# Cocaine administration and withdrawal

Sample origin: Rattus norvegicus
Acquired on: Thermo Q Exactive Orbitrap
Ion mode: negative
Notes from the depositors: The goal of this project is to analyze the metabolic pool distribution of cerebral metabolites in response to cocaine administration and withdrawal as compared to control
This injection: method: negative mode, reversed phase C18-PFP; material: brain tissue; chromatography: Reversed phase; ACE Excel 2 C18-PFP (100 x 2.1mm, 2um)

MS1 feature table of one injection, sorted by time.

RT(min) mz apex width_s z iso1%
0.54 404.2 6.4e3 3 - -
0.55 304.0 3.6e4 2 - -
0.55 205.0 2.9e4 2 1 11
0.55 233.0 2.3e4 2 - -
0.55 298.1 1.1e4 2 - -
0.56 579.1 1.8e4 2 1 28
0.56 185.1 1.2e4 3 - -
0.56 191.0 9.6e3 2 - -
0.56 303.1 1.8e4 2 - -
0.57 163.1 6.6e3 2 - -
0.58 586.0 8.6e3 2 - -
0.58 319.1 2.6e4 3 - -
0.58 552.7 2.6e4 2 - -
0.58 560.0 2.1e4 2 - -
0.58 514.7 1.7e4 3 - -
0.58 295.0 1.6e4 3 - -
0.58 153.0 1.4e4 2 - -
0.59 562.5 3.4e4 2 - -
0.59 196.9 3.4e4 2 - -
0.59 99.0 2.9e4 2 1 11
0.59 85.0 2.1e4 3 - -
0.59 484.8 2.1e4 2 - -
0.59 461.0 1.9e4 3 - -
0.59 626.6 1.8e4 1 - -
0.59 440.1 1.5e4 2 - -
0.60 593.1 3.0e4 2 - -
0.60 229.1 1.9e4 3 - -
0.60 777.8 1.7e4 2 - -
0.60 769.5 1.5e4 3 - -
0.60 276.2 7.6e3 2 1 31
0.60 176.4 6.1e3 2 - -
0.60 430.1 3.7e4 3 - -
0.60 770.7 3.7e4 2 - -
0.60 714.9 3.3e4 4 - -
0.60 647.8 3.0e4 2 - -
0.60 788.7 2.5e4 3 1 24
0.60 312.0 2.2e4 2 - -
0.60 671.3 2.1e4 1 - -
0.60 746.8 2.0e4 4 - -
0.60 189.1 1.6e4 1 - -
